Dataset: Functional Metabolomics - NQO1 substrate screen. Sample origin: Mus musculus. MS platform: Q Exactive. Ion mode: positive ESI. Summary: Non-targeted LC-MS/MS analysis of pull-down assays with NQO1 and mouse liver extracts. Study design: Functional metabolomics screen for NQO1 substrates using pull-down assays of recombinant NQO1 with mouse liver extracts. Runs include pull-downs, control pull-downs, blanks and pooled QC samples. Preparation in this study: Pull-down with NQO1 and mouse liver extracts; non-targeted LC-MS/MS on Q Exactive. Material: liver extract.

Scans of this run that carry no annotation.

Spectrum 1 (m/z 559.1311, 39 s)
283.070 100
299.044 77
261.088 17
285.066 11
284.073 4

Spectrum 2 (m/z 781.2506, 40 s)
283.070 100
239.106 40
261.088 32
136.062 11
543.150 8
348.071 7
240.109 4
262.092 3
277.060 2

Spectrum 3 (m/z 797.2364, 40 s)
261.088 100
239.106 43
283.070 11
136.062 5
299.045 4
159.028 4
277.062 4
240.109 3
137.046 3
291.071 3
258.111 3
104.107 3
261.060 2
262.092 2

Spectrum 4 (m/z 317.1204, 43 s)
239.106 100
169.986 21
239.015 18
164.930 12
104.993 6
118.972 6
131.118 5
62.982 5
80.948 4
221.004 4
198.996 3
91.891 3
239.130 3
153.913 2
116.993 2
64.014 2
149.040 2
69.948 2

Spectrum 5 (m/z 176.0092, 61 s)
116.005 100
107.000 63
146.007 13
97.995 10
137.002 9
125.011 5
150.951 3
134.979 3
86.004 3
134.957 2
56.965 2

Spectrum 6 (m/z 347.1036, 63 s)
137.046 100
268.979 16
174.038 16
306.082 14
239.108 7

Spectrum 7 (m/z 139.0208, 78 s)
79.022 100
116.005 30
56.965 29
107.000 23
61.040 7
86.004 6
76.999 3
63.998 2
97.995 2

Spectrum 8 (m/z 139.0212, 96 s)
79.021 100
56.965 56
116.005 29
107.000 22
61.040 6
97.991 5
86.004 5
76.999 3
125.010 2
63.998 2
113.964 2

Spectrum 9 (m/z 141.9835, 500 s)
118.968 100
86.004 94
98.013 64
76.999 64
87.002 59
101.003 56
77.996 39
89.008 33
100.957 29
59.931 18
56.965 17
95.009 14
79.021 10
67.993 9
68.991 8
81.017 8
100.014 8
110.017 7

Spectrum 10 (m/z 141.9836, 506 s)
118.968 100
86.004 85
87.002 69
98.014 42
76.999 41
101.003 40
77.997 33
89.008 23
100.957 18
56.965 18
95.009 16
59.931 13
96.007 11
107.019 9
79.022 8
68.992 8
109.020 7
110.017 6

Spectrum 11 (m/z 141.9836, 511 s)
118.968 100
86.004 75
101.003 45
76.999 44
87.002 43
98.014 37
77.997 29
89.008 25
100.957 22
95.009 18
56.965 13
109.020 11
59.931 10
107.018 8
79.022 7
96.007 7
67.994 5
141.984 4

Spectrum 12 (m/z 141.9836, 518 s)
118.968 100
86.004 81
87.002 62
98.014 46
101.003 40
76.999 34
77.997 27
100.957 27
95.009 19
89.008 16
96.007 15
107.018 13
56.965 11
79.021 11
59.931 10
110.017 8
141.983 8
109.019 7

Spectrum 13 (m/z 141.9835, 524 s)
118.968 100
86.004 81
98.014 57
87.002 46
101.003 42
76.999 41
89.008 28
77.997 27
100.957 18
56.965 14
110.018 12
79.022 11
59.931 10
109.020 9
96.007 8
107.018 7
95.009 5
101.059 5

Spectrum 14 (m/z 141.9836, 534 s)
118.968 100
86.004 61
98.014 45
76.999 39
101.003 38
87.002 36
89.008 27
100.957 23
77.996 22
95.009 20
59.931 17
56.965 11
79.022 10
96.007 9
141.984 8
109.020 8
107.018 7
110.018 6

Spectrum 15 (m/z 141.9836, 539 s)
118.968 100
86.004 78
87.002 48
101.003 44
98.014 42
76.999 33
89.008 31
100.957 23
77.996 23
95.009 21
59.931 13
56.965 12
107.018 11
109.020 10
141.983 9
110.018 8
128.963 6
96.007 6

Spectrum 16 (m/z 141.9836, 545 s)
118.967 100
86.004 59
98.013 49
87.002 43
101.003 33
76.999 31
100.957 28
77.996 24
89.008 23
56.965 15
59.931 13
109.020 9
95.009 9
141.983 8
79.021 8
81.017 7
96.007 7
107.018 7

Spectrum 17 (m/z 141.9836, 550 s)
118.968 100
86.004 69
98.013 53
101.003 43
87.002 41
76.999 37
77.996 27
89.008 24
100.957 23
59.931 16
95.009 13
56.965 12
79.021 10
107.019 9
109.020 9
110.018 9
141.984 7
100.014 7

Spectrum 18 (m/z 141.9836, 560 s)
118.968 100
86.004 53
87.002 47
98.013 35
76.999 33
101.003 30
100.957 24
89.008 23
77.996 17
59.931 12
141.984 11
109.020 10
56.965 10
95.009 9
79.021 8
110.018 8
96.007 7
107.019 7

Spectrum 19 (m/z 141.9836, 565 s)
118.967 100
86.004 37
76.999 35
87.002 33
98.014 31
101.003 30
100.957 25
77.997 17
89.009 16
59.931 12
95.009 12
141.983 9
109.020 8
96.007 7
56.965 7
79.021 5
110.017 4
74.976 3

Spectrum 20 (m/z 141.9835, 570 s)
118.968 100
86.004 47
87.002 41
98.013 38
101.003 30
76.999 26
77.997 23
100.957 20
89.008 16
59.931 12
95.009 11
141.984 9
109.020 9
56.966 9
96.007 8
110.018 5
79.022 5
67.994 5

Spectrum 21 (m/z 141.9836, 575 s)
118.968 100
86.004 58
98.013 41
101.003 36
87.002 32
76.999 26
100.957 23
89.008 20
77.996 17
59.931 13
107.018 12
109.020 11
96.007 10
141.984 10
95.009 9
56.965 9
79.022 9
81.017 4

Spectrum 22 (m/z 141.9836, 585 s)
118.968 100
86.004 50
87.002 32
98.014 30
101.003 30
76.999 23
100.957 19
89.009 17
77.996 17
95.009 12
59.931 11
141.984 9
96.007 7
79.022 7
107.019 7
110.018 6
56.965 6
109.020 5

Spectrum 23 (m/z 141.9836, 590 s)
118.968 100
86.004 40
87.002 35
98.013 34
76.999 26
101.003 25
100.957 20
77.997 19
89.008 17
56.965 12
59.931 9
141.984 9
95.009 9
109.020 8
96.007 7
110.018 6
79.021 6
107.019 6

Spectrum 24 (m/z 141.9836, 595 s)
118.968 100
86.004 50
98.014 37
87.002 37
101.003 31
76.999 24
100.957 22
89.008 18
59.931 13
77.997 9
95.009 8
141.983 8
68.991 5
96.007 5
56.965 5
110.018 5
107.018 4
109.020 4

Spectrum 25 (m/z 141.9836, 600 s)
118.968 100
86.004 34
101.003 28
87.002 28
98.013 25
100.957 24
76.999 23
77.997 12
59.931 12
89.008 11
95.009 8
56.965 8
141.984 8
100.015 5
79.022 5
110.018 4
96.007 4
109.020 3

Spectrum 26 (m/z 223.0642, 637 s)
140.962 100
223.064 90
158.973 55
112.967 47
199.997 38
176.980 29
96.972 29
181.987 21
209.012 21
149.024 16
164.082 8
72.063 8
109.101 8
207.033 8

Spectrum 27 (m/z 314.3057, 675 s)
268.097 100
286.108 31
273.185 11
73.891 7
287.727 7
86.929 7
207.977 7
268.165 6
70.922 6
84.088 5

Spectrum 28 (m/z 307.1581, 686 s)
229.002 100
214.986 49
307.158 49
257.034 39
90.977 22
239.058 21
213.007 19
197.012 17
255.055 13
198.991 12
230.981 11
225.043 9
212.971 9
247.013 8
241.040 8
232.996 7
88.087 5

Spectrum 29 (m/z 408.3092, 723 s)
81.019 100
250.178 91
94.026 33
221.175 31
266.173 24
164.105 18
178.120 16
206.152 15
192.136 13
150.089 13
108.042 12
236.162 11
122.058 9
136.073 9
248.162 6
220.168 5
95.034 4
250.152 3

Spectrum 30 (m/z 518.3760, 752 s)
361.193 100
417.256 50
305.131 35
473.319 34
249.068 11
57.071 3
361.240 3
55.019 3
145.012 2
361.147 2

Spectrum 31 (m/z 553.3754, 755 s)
313.181 100
512.299 19
246.163 8
69.885 7

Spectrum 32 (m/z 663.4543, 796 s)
495.267 100
439.204 69
383.141 60
57.070 47
551.330 47
327.078 32
607.394 22
663.451 5
55.030 5
91.890 4
464.370 4
659.810 4
307.111 4
147.117 4
558.865 4
147.860 3

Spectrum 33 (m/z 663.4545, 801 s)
495.267 100
439.204 85
383.142 71
57.070 53
327.078 49
551.330 38
607.389 14
91.887 7
55.030 6
251.048 6
484.251 4
654.933 4
147.116 4
111.112 4
66.919 4
55.027 4
143.834 3
70.964 3

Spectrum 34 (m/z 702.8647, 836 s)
226.952 100
158.964 63
90.977 54
362.926 11
294.940 5

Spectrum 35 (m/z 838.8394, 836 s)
226.952 100
158.964 53
90.977 40
362.927 16
430.915 6
349.134 3
349.669 3
801.886 3
91.889 3
511.287 3
640.898 3
94.917 2
70.096 2

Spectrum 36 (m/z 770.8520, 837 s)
226.952 100
158.964 58
90.977 51
362.927 12
430.917 3
294.940 3
91.887 2

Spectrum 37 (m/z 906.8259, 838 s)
226.952 100
158.964 53
90.977 38
362.926 13
430.914 6
587.032 3
446.532 3
203.154 3
405.482 2
99.074 2
100.935 2

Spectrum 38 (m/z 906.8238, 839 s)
226.952 100
158.964 44
90.977 41
362.925 10
430.913 6
91.888 6
226.975 4
625.980 3
495.937 3
207.934 3
434.288 2
230.207 2

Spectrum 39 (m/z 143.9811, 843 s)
79.018 100
70.013 59
120.965 36
88.023 22
91.028 16
56.965 15
102.954 8
80.016 7
82.023 7
61.008 6
61.928 5
71.011 5
102.034 4
143.980 3
100.033 2

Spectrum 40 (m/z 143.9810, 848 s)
79.018 100
70.013 74
88.023 17
56.965 15
91.028 14
61.008 10
80.016 8
82.023 7
71.011 5
120.965 5
102.034 3
100.033 2

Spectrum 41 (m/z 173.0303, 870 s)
150.014 100
122.019 59
132.004 50
149.941 10
131.930 10
99.003 9
113.964 7
104.009 5
90.903 5
173.030 4
149.980 3
130.967 3
148.977 2
131.966 2
80.993 2

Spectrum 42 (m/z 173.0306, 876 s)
150.014 100
122.019 57
132.004 53
149.941 14
131.930 13
113.964 12
99.003 8
104.009 6
90.903 5
149.980 5
173.030 5
130.967 4
148.977 4
131.968 3
72.937 2
107.951 2
